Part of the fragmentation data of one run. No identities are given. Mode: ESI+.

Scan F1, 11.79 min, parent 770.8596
idx	m/z	Intensity
1	158.964	21
2	226.950	100
3	227.956	12
4	294.934	14
5	362.926	42
6	430.914	35
7	498.899	69
8	566.886	37
9	634.867	29
10	770.851	24

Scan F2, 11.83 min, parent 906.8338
idx	m/z	Intensity
1	226.950	100
2	362.927	26
3	430.910	28
4	498.900	23
5	575.256	20
6	634.879	42
7	661.299	19
8	702.857	20
9	903.564	35
10	904.562	38

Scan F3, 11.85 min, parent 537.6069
idx	m/z	Intensity
1	170.191	9
2	250.841	9
3	336.919	11
4	401.925	10
5	492.551	12
6	495.553	16
7	533.468	12
8	534.475	23
9	535.470	100
10	537.610	58

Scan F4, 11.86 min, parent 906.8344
idx	m/z	Intensity
1	226.949	100
2	362.922	22
3	566.884	25
4	575.303	18
5	576.260	19
6	606.270	18
7	634.875	37
8	770.851	38
9	903.558	52
10	904.568	21

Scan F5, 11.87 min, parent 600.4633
idx	m/z	Intensity
1	108.079	5
2	158.963	12
3	226.953	28
4	283.324	6
5	362.924	9
6	532.469	100
7	533.474	34
8	558.561	7
9	598.393	10
10	598.898	7

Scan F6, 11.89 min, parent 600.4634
idx	m/z	Intensity
1	187.140	7
2	226.951	31
3	362.927	21
4	430.918	7
5	532.469	100
6	532.862	8
7	533.475	43
8	535.470	15
9	597.631	9
10	598.451	7

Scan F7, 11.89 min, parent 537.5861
idx	m/z	Intensity
1	226.948	19
2	240.271	16
3	280.871	15
4	284.295	23
5	444.374	25
6	492.551	21
7	494.526	34
8	495.525	15
9	534.474	89
10	535.471	100

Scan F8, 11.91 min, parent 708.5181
idx	m/z	Intensity
1	383.138	14
2	439.201	23
3	495.266	100
4	496.268	33
5	551.329	66
6	552.329	21
7	663.452	63
8	664.455	23
9	665.455	16
10	708.514	83

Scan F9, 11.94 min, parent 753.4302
idx	m/z	Intensity
1	94.065	12
2	158.963	15
3	226.951	25
4	685.435	100
5	686.435	77
6	687.439	26
7	709.385	24
8	710.372	14
9	711.385	14
10	712.385	13

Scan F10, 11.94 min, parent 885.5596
idx	m/z	Intensity
1	158.963	9
2	218.109	8
3	226.950	34
4	320.084	8
5	558.856	8
6	685.422	8
7	686.441	9
8	814.850	8
9	883.843	8
10	885.551	100

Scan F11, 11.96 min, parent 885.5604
idx	m/z	Intensity
1	158.964	17
2	226.950	30
3	278.963	6
4	362.925	8
5	379.916	6
6	415.321	7
7	540.876	6
8	825.526	12
9	826.539	8
10	885.552	100

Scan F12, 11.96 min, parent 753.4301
idx	m/z	Intensity
1	158.966	7
2	226.951	13
3	685.436	100
4	686.441	49
5	687.441	11
6	709.375	9
7	710.377	5
8	711.384	8
9	726.477	5
10	753.420	13

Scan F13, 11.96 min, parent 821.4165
idx	m/z	Intensity
1	158.962	19
2	161.107	17
3	226.950	41
4	362.926	10
5	488.326	9
6	685.432	100
7	686.439	30
8	687.443	10
9	688.450	10
10	819.521	10

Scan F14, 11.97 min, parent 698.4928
idx	m/z	Intensity
1	158.966	17
2	226.950	100
3	362.928	18
4	430.910	53
5	496.265	9
6	498.895	10
7	566.884	21
8	634.872	12
9	695.490	12
10	698.494	10

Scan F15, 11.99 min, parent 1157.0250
idx	m/z	Intensity
1	226.951	12
2	362.927	14
3	430.914	15
4	494.568	100
5	495.564	35
6	496.573	12
7	498.896	13
8	685.435	16
9	719.764	8
10	1157.009	18

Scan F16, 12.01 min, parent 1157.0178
idx	m/z	Intensity
1	129.936	8
2	226.948	31
3	281.134	9
4	430.905	9
5	494.565	100
6	495.569	28
7	685.443	10
8	749.505	9
9	827.768	9
10	1157.007	12

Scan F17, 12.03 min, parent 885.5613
idx	m/z	Intensity
1	226.950	3
2	430.907	2
3	494.556	2
4	515.243	1
5	575.266	1
6	825.527	5
7	826.529	3
8	827.536	1
9	881.693	1
10	885.551	100

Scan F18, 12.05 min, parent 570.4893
idx	m/z	Intensity
1	226.952	20
2	294.939	14
3	353.940	8
4	362.929	29
5	430.911	15
6	523.568	9
7	529.967	8
8	544.557	8
9	567.576	14
10	570.484	100

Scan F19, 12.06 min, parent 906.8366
idx	m/z	Intensity
1	226.949	75
2	294.941	31
3	362.926	100
4	430.912	87
5	702.860	27
6	770.843	59
7	838.830	35
8	903.557	56
9	904.568	60
10	906.823	25

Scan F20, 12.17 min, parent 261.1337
idx	m/z	Intensity
1	102.892	6
2	123.080	6
3	179.810	6
4	191.097	6
5	219.103	7
6	227.129	6
7	237.113	7
8	259.118	10
9	259.286	7
10	261.131	100

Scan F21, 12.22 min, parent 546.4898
idx	m/z	Intensity
1	216.920	4
2	238.254	4
3	259.024	4
4	324.299	4
5	376.943	4
6	450.849	4
7	537.231	4
8	544.476	4
9	544.542	9
10	546.484	100

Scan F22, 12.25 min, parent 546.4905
idx	m/z	Intensity
1	127.100	5
2	233.112	9
3	272.079	4
4	376.271	4
5	379.020	4
6	486.950	5
7	543.382	7
8	544.477	7
9	544.536	9
10	546.485	100

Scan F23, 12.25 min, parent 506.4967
idx	m/z	Intensity
1	159.821	49
2	219.171	48
3	254.281	85
4	271.321	49
5	282.324	63
6	284.293	51
7	371.164	57
8	379.288	46
9	492.544	57
10	504.325	100

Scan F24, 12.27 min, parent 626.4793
idx	m/z	Intensity
1	227.954	6
2	282.314	9
3	311.294	11
4	340.355	6
5	354.897	7
6	558.484	100
7	559.490	32
8	560.488	12
9	624.642	11
10	624.684	12

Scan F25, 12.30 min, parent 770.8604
idx	m/z	Intensity
1	226.951	100
2	235.130	22
3	362.928	17
4	430.914	39
5	498.901	25
6	558.488	13
7	566.887	44
8	634.872	20
9	702.882	13
10	770.863	13

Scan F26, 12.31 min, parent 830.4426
idx	m/z	Intensity
1	158.964	33
2	197.969	10
3	226.952	100
4	294.937	77
5	430.910	27
6	522.139	12
7	551.396	11
8	558.486	45
9	559.497	20
10	582.339	11

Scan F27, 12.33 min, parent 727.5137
idx	m/z	Intensity
1	226.951	10
2	362.930	10
3	430.909	5
4	558.478	5
5	592.809	9
6	685.433	100
7	686.438	21
8	687.436	16
9	725.037	9
10	725.611	5

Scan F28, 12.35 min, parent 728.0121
idx	m/z	Intensity
1	226.951	22
2	405.973	11
3	453.137	10
4	498.915	11
5	600.512	11
6	685.435	100
7	686.439	59
8	687.379	11
9	687.439	33
10	728.009	23

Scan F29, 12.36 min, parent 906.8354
idx	m/z	Intensity
1	158.963	16
2	226.950	100
3	362.925	41
4	498.904	39
5	566.878	16
6	662.311	13
7	702.867	15
8	770.854	26
9	903.567	39
10	904.567	29

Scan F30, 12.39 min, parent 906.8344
idx	m/z	Intensity
1	158.964	29
2	226.950	100
3	362.926	33
4	430.912	42
5	498.902	26
6	634.875	67
7	702.860	26
8	770.851	33
9	903.569	55
10	904.558	46

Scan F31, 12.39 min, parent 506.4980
idx	m/z	Intensity
1	239.081	49
2	254.282	100
3	282.316	91
4	315.175	44
5	371.156	89
6	371.680	46
7	437.231	62
8	439.147	59
9	492.548	57
10	504.513	72

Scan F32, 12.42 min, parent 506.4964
idx	m/z	Intensity
1	242.295	53
2	254.282	100
3	256.262	50
4	258.277	48
5	262.249	43
6	264.263	43
7	282.319	89
8	284.303	52
9	492.544	59
10	503.330	69

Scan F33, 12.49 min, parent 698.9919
idx	m/z	Intensity
1	158.962	51
2	226.949	100
3	312.291	15
4	362.929	48
5	363.922	10
6	430.914	90
7	498.903	26
8	566.890	49
9	634.871	28
10	698.984	14

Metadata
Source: Cyanobacteria
Mass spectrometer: maXis
Preparation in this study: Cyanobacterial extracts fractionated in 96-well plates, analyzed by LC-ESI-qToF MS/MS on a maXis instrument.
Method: LC-ESI-qToF MS/MS, maXis
Dataset: Cyanobacteria
